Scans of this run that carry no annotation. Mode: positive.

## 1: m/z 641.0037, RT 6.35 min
632.1400[158]
623.3179[152]
615.9037[130]
603.0212[192]
602.0217[999]
587.2219[241]
582.9879[158]
581.9981[164]
560.9932[272]
557.0056[232]
550.1702[111]
530.9955[340]
477.9948[186]
456.8020[164]
455.9854[130]
442.7753[213]
432.7403[198]
267.1269[442]
233.0049[210]

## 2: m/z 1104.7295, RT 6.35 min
1102.0111[55]
1072.5953[71]
1065.8939[92]
1044.3135[285]
1003.8256[108]
989.7977[63]
982.8077[79]
968.5004[100]
942.8240[124]
936.0973[81]
933.0282[71]
890.7705[73]
852.9567[159]
844.6905[96]
839.3359[114]
800.0893[85]
772.9967[102]
753.1971[69]
684.6469[94]
683.6409[360]
682.6285[999]
678.6039[63]
669.8612[100]
665.6206[88]
664.6368[114]
645.0121[150]
582.2650[214]
577.2559[169]
515.2681[85]
407.1395[142]
299.1772[112]
299.0583[216]
237.1594[203]
210.0469[144]

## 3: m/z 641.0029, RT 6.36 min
620.9722[163]
620.1878[218]
608.3275[284]
603.0369[540]
602.0210[999]
562.1320[128]
540.9975[183]
537.1281[109]
519.8826[264]
491.2367[218]
484.9597[272]
446.9824[159]
413.1756[280]
355.2164[152]
341.8420[288]
321.2377[218]
309.2349[299]
284.2561[233]
140.0722[439]

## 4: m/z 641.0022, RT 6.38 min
641.0083[430]
639.2558[181]
619.6975[309]
618.9747[181]
603.0190[266]
602.0195[999]
601.8342[112]
585.1208[172]
582.0134[175]
576.0393[208]
575.2106[148]
565.4021[224]
539.0306[153]
490.1093[126]
489.0026[216]
450.8464[214]
329.1043[203]
328.9932[123]
232.9305[211]
154.9325[214]

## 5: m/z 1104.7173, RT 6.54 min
1074.0345[126]
1063.2671[160]
1051.0909[109]
1011.3781[83]
978.0305[87]
947.0446[117]
937.0945[68]
934.0120[120]
893.1413[109]
860.3287[100]
835.4043[88]
812.8774[56]
807.5541[90]
721.9291[94]
704.1079[83]
685.6287[56]
684.6392[83]
683.6299[256]
682.6307[999]
679.9439[98]
677.4030[98]
674.7621[71]
665.6263[100]
551.4988[184]
537.4884[139]
436.7995[105]
426.6730[85]
402.8581[109]
262.1417[167]
238.8467[109]

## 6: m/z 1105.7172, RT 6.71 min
1103.8533[73]
976.3339[153]
914.9592[135]
837.1000[130]
836.6326[108]
770.8844[72]
766.6691[88]
737.0460[158]
733.1095[129]
715.9636[77]
701.1995[73]
684.6364[139]
683.6238[442]
682.6309[999]
681.6619[83]
668.9589[88]
665.6089[137]
664.6100[170]
646.6198[103]
591.2957[72]
571.1507[125]
534.2259[112]
513.2508[112]
498.9965[78]
498.6804[78]
483.2889[81]
475.2022[70]
464.3652[98]
445.1508[77]
431.0317[91]
424.3768[96]
391.0212[111]
283.0143[90]
251.2431[173]
185.1328[200]
140.0719[212]

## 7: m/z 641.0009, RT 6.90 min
639.1085[175]
637.1091[152]
629.6500[178]
602.0173[999]
601.9811[223]
582.0272[175]
501.9937[223]
423.1849[241]
413.0873[149]
395.6949[227]
386.3292[193]
373.9637[156]
373.2924[230]
364.2222[145]
359.7906[141]
308.7535[345]
242.9692[264]
171.0133[435]
150.0626[587]

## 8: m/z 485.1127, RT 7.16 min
485.1119[999]
437.0984[33]
358.0725[55]
351.9803[105]
345.9888[54]
314.0853[42]
309.8753[41]
302.0064[55]
301.0609[131]
300.0742[39]
299.0627[50]
287.0152[50]
286.0089[93]
284.9901[51]
284.0677[111]
283.0464[112]
282.0790[55]
281.0488[131]
266.9986[59]
228.0376[67]
227.0464[94]
227.0019[47]
226.0689[51]
226.0418[126]
226.0188[60]
225.0713[46]
223.0715[127]
221.9519[45]
211.1893[55]
210.0283[63]
209.0267[45]
208.0325[41]
207.0342[159]
189.1684[55]
97.0975[63]

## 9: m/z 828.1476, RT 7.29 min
828.1486[999]
727.0027[42]
692.3871[39]
644.0288[73]
578.0413[79]
577.5166[88]
577.4895[70]
551.5043[99]
526.2082[102]
524.9854[99]
412.2948[81]
337.1961[63]
274.9697[111]
266.9727[112]
202.0821[112]
184.1067[135]
169.0823[111]
141.0540[130]
115.1103[105]

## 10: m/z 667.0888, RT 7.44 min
623.0369[165]
622.0304[999]
540.0063[113]

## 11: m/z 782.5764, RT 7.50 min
780.7441[75]
780.5924[92]
779.4990[62]
723.4895[90]
679.0905[120]
625.5569[84]
601.5075[85]
599.5020[95]
598.5549[41]
598.5059[63]
593.2514[72]
577.1563[120]
539.0574[110]
529.1045[53]
521.1656[65]
505.9787[49]
456.2435[103]
451.0613[84]
448.9658[55]
312.7912[93]
274.9188[62]
219.0027[95]
207.9979[82]
193.0022[109]
185.0539[86]
184.0753[999]
170.1000[137]

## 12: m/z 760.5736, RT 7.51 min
756.4877[47]
697.4340[69]
610.2538[78]
585.0244[60]
577.5220[55]
576.5050[195]
575.4902[147]
571.0261[50]
556.0165[75]
536.1154[79]
527.0135[74]
501.1557[101]
494.0994[53]
459.1987[73]
424.8240[94]
351.2674[106]
351.2292[51]
350.2708[65]
296.9276[56]
285.2797[67]
265.2512[66]
263.2295[41]
260.9530[49]
239.2474[53]
214.9878[58]
185.0780[97]
184.0735[999]
161.1336[74]

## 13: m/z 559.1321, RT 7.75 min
559.1301[999]
359.0726[41]
358.0661[92]
357.0681[138]
356.0672[53]
355.0682[58]
343.0136[29]
303.0612[30]
302.0623[52]
301.0610[275]
300.0651[121]
299.0615[179]
288.0096[65]
287.0056[222]
286.0107[118]
285.0127[133]
284.0488[28]
283.0524[134]
282.0503[31]
281.0504[120]
270.9932[31]
269.9980[68]
268.9987[155]
267.9990[60]
266.9989[121]
228.0408[39]
227.0435[205]
226.0428[219]
225.0465[333]
224.0628[140]
223.0637[162]
210.0299[34]
209.0312[114]
208.0328[59]
207.0322[166]
169.0513[49]

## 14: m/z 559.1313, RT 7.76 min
559.1326[999]
450.0265[26]
372.0871[20]
360.0576[26]
359.0598[46]
358.0651[37]
357.0669[84]
356.0698[20]
355.0724[53]
301.0554[54]
300.0523[19]
299.0652[59]
288.0007[18]
287.0192[24]
285.0488[20]
285.0094[24]
283.0418[26]
282.0536[70]
281.0479[33]
271.0058[26]
270.9822[19]
269.9937[19]
269.8212[17]
268.9968[42]
266.9993[41]
227.0417[77]
226.0564[21]
225.0653[27]
225.0415[53]
224.0726[34]
223.0608[37]
209.0300[53]
208.0313[35]
170.0361[24]
167.0548[21]
159.0389[25]

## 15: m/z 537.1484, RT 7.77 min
534.5176[125]
519.3690[94]
442.2229[158]
423.1281[109]
418.9920[101]
416.0476[125]
399.0743[94]
389.1979[99]
379.8878[118]
371.1057[129]
357.0645[247]
356.0663[339]
355.0711[999]
303.0159[273]
300.0602[209]
299.0598[553]
298.0117[109]
288.0250[191]
287.0015[87]
285.0100[858]
282.2821[87]
281.0516[215]
267.9941[191]
266.9988[235]
265.0013[115]
261.2122[224]
258.8694[116]
249.9862[101]
244.9076[172]
227.0231[87]
226.0375[94]
225.0454[492]
224.0588[129]
223.0679[563]
207.0321[245]
147.0039[158]

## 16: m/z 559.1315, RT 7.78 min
559.1324[999]
553.5668[51]
541.0751[55]
474.9975[44]
462.1721[64]
424.3697[50]
357.0702[107]
356.0602[39]
346.9003[44]
305.0190[43]
304.0510[47]
301.0624[117]
300.0639[79]
299.0765[74]
289.0221[76]
285.9987[46]
285.0488[52]
285.0150[83]
284.0489[63]
268.9948[41]
267.9994[69]
266.9991[37]
230.9339[54]
227.0415[145]
226.0391[70]
225.0589[157]
225.0413[147]
224.0665[136]
223.0627[116]
210.0407[96]
207.0335[64]
195.1378[65]

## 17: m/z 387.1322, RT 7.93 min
328.0759[94]
301.0672[46]
299.0636[999]
299.0317[130]
296.3359[131]
286.0078[83]
284.0403[101]
283.0594[87]
283.0327[67]
282.0503[180]
281.0527[535]
265.0244[106]
261.0755[59]
254.9682[118]
239.0990[84]
225.0416[79]
219.0220[94]
207.0317[75]
168.0607[376]
167.0535[566]
166.8410[53]
165.0732[75]
161.1292[89]
151.0424[141]
150.0516[95]
149.0463[859]
148.0684[148]
147.0655[562]
121.1075[137]

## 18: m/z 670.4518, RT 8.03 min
670.4559[687]
624.0466[265]
623.0315[465]
622.9641[149]
622.1678[230]
622.0293[999]
621.9721[79]
576.5056[292]
575.4985[200]
557.3641[102]
540.9986[230]
529.3977[69]
470.4691[53]
467.1172[177]
392.1956[94]
391.2921[84]
387.2475[169]
353.1490[80]
311.7708[92]
300.1449[161]
300.0512[128]
298.9628[145]
234.1816[94]
223.8872[124]
216.1247[169]
147.0611[208]

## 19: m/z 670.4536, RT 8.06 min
670.4584[119]
667.2266[98]
644.5895[126]
624.0254[134]
623.0350[517]
622.6652[55]
622.0247[999]
616.7249[45]
611.8617[45]
576.5079[104]
575.5197[106]
575.4833[48]
558.0328[142]
541.0223[134]
539.8149[48]
519.6685[91]
514.5024[111]
485.6653[166]
448.8281[83]
425.4986[162]
411.7939[126]
404.7504[58]
392.3074[138]
391.3132[65]
375.8094[109]
372.8055[108]
337.2847[106]
304.9832[65]
269.9528[81]
204.9821[186]
186.1225[116]
137.1357[141]

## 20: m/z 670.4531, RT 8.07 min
668.5895[54]
667.3903[47]
660.4954[50]
650.5441[67]
626.0631[75]
624.0402[139]
623.0306[222]
622.9718[75]
622.0266[999]
621.0221[54]
604.9811[61]
576.5177[52]
576.4888[47]
575.4765[49]
549.4775[58]
540.0177[77]
533.6791[42]
528.2543[61]
521.6304[53]
478.0052[59]
458.0397[80]
393.3184[60]
377.7891[48]
371.1041[75]
303.0435[67]
284.8350[51]
243.1025[74]
220.1070[74]
147.1169[74]
117.0890[90]

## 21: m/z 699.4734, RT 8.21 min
699.4727[999]
697.4430[137]
697.3300[93]
696.4584[99]
659.2733[73]
630.3635[83]
605.5558[107]
577.5007[206]
576.5052[88]
570.8085[121]
561.5071[99]
561.0204[61]
545.6563[56]
537.2649[67]
507.9185[96]
479.9983[57]
471.0477[73]
451.0275[112]
430.2084[115]
418.8358[54]
404.7521[115]
387.1181[102]
375.3265[53]
316.9686[94]
311.2760[77]
300.2867[134]
295.9117[65]
283.2597[75]
258.0449[102]
239.0563[109]
211.2477[104]
190.0669[153]
184.0775[94]
175.1297[206]
149.1353[85]
120.9605[89]

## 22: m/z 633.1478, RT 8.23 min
633.1555[999]
500.9732[49]
478.2169[26]
469.2752[33]
454.9791[33]
431.0870[33]
409.3398[39]
396.1808[41]
373.0971[29]
371.1056[37]
361.0257[47]
360.0381[59]
358.0609[121]
357.0750[45]
357.0546[55]
356.0726[179]
355.0644[95]
342.0240[49]
319.2681[45]
309.1718[76]
300.0638[89]
299.0703[50]
286.0216[38]
283.0567[60]
281.0480[55]
268.9985[29]
268.0012[47]
266.0329[53]
226.0360[44]
225.0598[39]
224.0639[41]
223.0656[97]
209.0275[35]
202.0986[70]
184.8875[83]
131.0387[59]

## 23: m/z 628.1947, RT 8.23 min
626.0261[268]
625.1315[82]
625.0405[111]
624.8921[93]
429.0835[128]
424.9287[93]
359.0313[350]
357.0685[249]
356.0687[200]
355.0712[999]
341.0172[142]
327.9562[103]
326.1375[83]
314.0127[94]
308.0228[93]
299.0566[341]
290.9259[112]
287.0020[92]
286.0095[122]
285.0126[297]
284.8152[80]
283.0390[84]
281.0544[350]
268.9724[100]
267.0000[168]
227.0357[100]
226.0404[213]
225.0676[90]
225.0394[170]
223.0641[727]
215.9847[75]
210.0154[72]
207.0265[90]
171.0134[82]
168.0570[115]
149.0489[149]

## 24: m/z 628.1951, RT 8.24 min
429.0867[124]
373.0830[72]
372.1031[46]
371.1001[155]
360.0246[56]
359.0298[100]
358.0650[64]
357.0671[168]
356.0696[373]
355.0700[999]
341.0175[154]
301.0602[92]
300.0638[237]
299.0632[569]
297.0833[68]
287.0134[56]
286.0114[160]
285.0101[380]
283.0349[41]
282.0522[92]
281.0511[288]
269.0004[48]
267.9980[72]
266.9990[369]
225.0418[321]
224.0653[100]
223.0634[548]
207.0346[132]
167.0556[93]
149.0468[79]
147.0654[65]

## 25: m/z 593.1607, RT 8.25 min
445.2168[84]
419.0038[213]
415.0432[168]
403.9695[101]
400.9871[396]
384.7379[81]
357.0812[168]
356.0721[243]
355.0680[999]
345.9741[101]
339.0053[111]
335.9118[92]
326.9741[291]
303.0230[108]
301.0648[196]
300.0788[197]
299.0645[693]
286.0184[325]
285.0081[817]
282.0580[94]
281.0522[87]
270.9639[109]
269.9957[90]
269.0212[126]
269.0021[155]
267.9996[84]
267.0083[203]
251.9799[92]
239.0919[667]
222.0760[81]
221.0881[532]
169.0541[99]
149.0452[113]
143.1226[106]
140.0683[116]
121.0863[95]

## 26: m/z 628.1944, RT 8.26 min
429.0882[80]
373.0891[44]
372.1016[41]
371.0977[132]
361.0253[46]
360.0257[90]
359.0262[194]
357.0678[263]
356.0692[411]
355.0692[999]
343.0124[41]
342.0143[87]
341.0159[193]
301.0593[81]
300.0594[156]
299.0628[550]
297.0783[66]
286.0112[71]
285.0097[503]
282.0494[67]
281.0489[294]
267.9964[50]
266.9974[387]
226.0441[46]
225.0428[420]
224.0633[84]
223.0649[689]
207.0309[60]
167.0547[46]
149.0432[101]
147.0657[45]

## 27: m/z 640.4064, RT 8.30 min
640.4048[999]
638.5656[90]
638.4919[79]
638.2899[76]
638.1678[107]
638.0524[87]
637.1590[94]
630.3118[41]
624.4333[76]
619.4614[60]
602.5111[117]
593.3643[111]
584.6837[78]
518.4842[88]
508.0908[85]
449.8187[90]
391.3518[66]
381.1153[60]
361.7587[70]
361.3217[100]
355.0709[107]
317.2529[76]
284.8175[101]
257.2124[66]
236.9172[109]
212.0490[109]
203.1233[103]
171.0203[175]
137.0044[78]
124.0869[103]

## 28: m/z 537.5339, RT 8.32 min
374.0592[57]
299.3093[48]
284.2852[49]
283.2829[146]
282.2812[999]
281.2973[157]
158.0501[52]

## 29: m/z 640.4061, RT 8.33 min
640.4093[999]
638.5590[82]
638.1374[209]
637.4251[175]
637.1371[95]
631.7902[58]
537.0156[136]
516.4903[112]
467.3641[145]
391.3045[274]
374.3172[136]
372.7204[142]
304.2327[117]
283.2654[248]
275.1803[138]
241.1594[160]
171.0149[190]
170.0539[190]
157.0866[205]
155.0244[175]
145.0777[134]
135.0862[175]
117.9608[175]

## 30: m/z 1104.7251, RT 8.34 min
958.1451[76]
944.6397[77]
935.4840[69]
791.3199[58]
789.1803[74]
783.5593[101]
764.8412[61]
725.7274[57]
715.2109[69]
713.1617[85]
706.0933[74]
683.7601[109]
683.6340[370]
683.5674[77]
682.6323[999]
682.5013[137]
681.7039[96]
665.6168[63]
664.6190[147]
623.1769[71]
598.8010[101]
577.5012[110]
576.7825[77]
571.0201[104]
551.4926[102]
549.3864[101]
477.1931[120]
472.3892[80]
424.3769[101]
326.7801[113]
322.0164[88]
301.2912[221]
295.2123[68]
290.9831[158]
282.2803[85]
265.2620[80]

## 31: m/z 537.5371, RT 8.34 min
534.3834[42]
453.7993[66]
379.7884[51]
350.7721[44]
339.8170[52]
335.1373[53]
325.1450[57]
310.3125[47]
300.3065[48]
299.3027[91]
292.1681[61]
284.3137[55]
284.2886[65]
283.2806[441]
282.2776[999]
281.2985[236]
224.8859[70]
181.1075[59]
163.1539[82]

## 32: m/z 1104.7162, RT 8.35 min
1040.6827[97]
1030.7098[82]
1025.5897[150]
924.6454[74]
906.7704[84]
867.5513[82]
839.3002[70]
828.4624[79]
767.8703[92]
723.9556[97]
705.7465[110]
684.6295[107]
683.6470[369]
683.6232[358]
682.6328[999]
681.6622[210]
680.6373[68]
673.4221[109]
664.6398[67]
646.6279[114]
645.2828[104]
566.1509[104]
565.7138[95]
564.3961[124]
563.5032[105]
511.1476[100]
477.1960[70]
470.1989[82]
442.3981[97]
385.7259[160]
376.9250[124]
278.2279[85]
274.9362[67]
264.8260[177]
223.8277[117]
207.9803[87]

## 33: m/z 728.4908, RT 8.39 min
728.4890[999]
724.6620[92]
719.7582[118]
709.1328[84]
688.9944[123]
678.0320[69]
605.4298[69]
594.0616[62]
591.6141[97]
591.5667[156]
591.5130[138]
590.5256[106]
589.5530[396]
589.4698[94]
589.0179[87]
563.3649[64]
560.0211[74]
558.5045[116]
519.1190[71]
493.3867[77]
447.2860[89]
446.7063[129]
431.0246[91]
419.3202[67]
398.0270[94]
382.7547[96]
362.1399[79]
346.7902[141]
313.2708[64]
306.3245[106]
291.2191[136]
284.8228[86]
217.0624[155]
195.0687[143]
184.0727[181]
124.9918[151]

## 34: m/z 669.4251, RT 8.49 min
669.4246[392]
667.7648[72]
667.0646[65]
624.0258[49]
623.0308[154]
622.0291[999]
575.5114[50]
548.4812[56]
517.2819[44]
507.7211[43]
502.7058[53]
499.2891[58]
451.0682[42]
437.1888[76]
413.2553[44]
393.2866[49]
342.7800[78]
333.0446[49]
300.2538[79]
284.8221[83]
277.0519[59]
261.1766[49]
205.0473[49]
203.1791[50]
175.1420[53]
162.9025[65]
122.9969[94]

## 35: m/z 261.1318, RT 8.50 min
261.1327[999]
232.1514[110]
216.1144[150]
210.8851[73]
193.1348[105]
192.1194[166]
186.0993[189]
186.0429[152]
148.1125[63]
100.9696[120]

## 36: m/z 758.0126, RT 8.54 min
758.0135[368]
754.1208[92]
716.9660[79]
617.5920[45]
617.0458[70]
604.5702[53]
591.5009[48]
576.5187[260]
575.9348[51]
575.4999[375]
573.4401[91]
561.5004[46]
551.4775[51]
546.3615[52]
503.1641[43]
431.8602[57]
423.1353[62]
415.0852[77]
399.1205[54]
396.3071[52]
372.1678[58]
320.2710[75]
313.2736[119]
290.8272[56]
286.8135[42]
263.2391[63]
253.0994[69]
195.0029[47]
192.0558[44]
190.8986[71]
189.1579[93]
185.1255[46]
185.0780[187]
184.0769[999]
135.0643[104]
127.0872[67]

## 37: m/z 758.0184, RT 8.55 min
758.0154[274]
756.5092[46]
618.6534[42]
618.5927[56]
617.5975[65]
577.5372[65]
576.5134[59]
575.5081[174]
575.4356[47]
573.4836[46]
547.6428[42]
492.9998[52]
453.3260[44]
424.2187[48]
419.1638[49]
354.2608[42]
349.7320[41]
333.1687[41]
329.1316[59]
255.1695[40]
227.0192[55]
222.0533[46]
203.1766[41]
198.9692[42]
184.0741[999]

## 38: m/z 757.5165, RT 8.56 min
757.5212[735]
672.0201[53]
619.5756[62]
618.6104[106]
617.5813[135]
603.4111[89]
598.4985[88]
593.2495[139]
592.1675[78]
589.0260[61]
577.5151[69]
576.4949[69]
575.5111[369]
573.4840[67]
541.1266[58]
510.7679[60]
434.9674[71]
410.9402[52]
389.2535[97]
371.2297[78]
369.7824[53]
368.7495[105]
343.7706[64]
329.8300[105]
325.0455[94]
306.2860[56]
292.2223[71]
287.8396[64]
284.8175[85]
234.2173[77]
197.2282[93]
185.0728[81]
184.1612[75]
184.0724[999]
155.0089[85]
115.0670[95]

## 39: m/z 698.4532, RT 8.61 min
698.4489[999]
696.6135[135]
696.4867[116]
696.3480[94]
696.1412[131]
696.1016[90]
695.2809[180]
695.1395[147]
695.0317[112]
653.5314[135]
604.5483[139]
601.5317[163]
601.4979[98]
599.4901[190]
598.4901[235]
597.5304[114]
575.4951[358]
559.1224[112]
517.1793[96]
499.0502[170]
491.2966[196]
473.2946[131]
467.3708[125]
457.2916[104]
436.2055[184]
428.1657[151]
425.0049[100]
413.8130[137]
341.0167[108]
299.0663[155]
270.9904[127]
265.2509[108]
261.1498[118]
211.0988[227]
175.1446[274]
167.0806[137]

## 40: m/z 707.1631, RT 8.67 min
707.1657[999]
608.4989[24]
549.3719[30]
496.3320[30]
467.2994[24]
431.0825[22]
401.0308[26]
361.0357[51]
360.0327[67]
358.0623[23]
357.0707[56]
356.0751[30]
355.1915[39]
355.0705[69]
347.0826[22]
342.0190[23]
303.0571[34]
302.0652[25]
301.0712[55]
298.0961[30]
288.0011[26]
286.0637[26]
285.0063[28]
284.8193[34]
283.0470[34]
282.0523[23]
275.1667[31]
270.9984[30]
248.9027[22]
225.0612[60]
221.0863[22]
184.0750[35]
167.0571[33]
149.0493[31]
147.1186[37]
147.0692[22]

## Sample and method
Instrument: maXis
Run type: blank
Method: C18 UHPLC, maXis Q-TOF ESI
Title: 20180213 NSF FGA metadata MassIVE
Tags: Fungus-growing Ants, Trachymyrmex septentrionalis
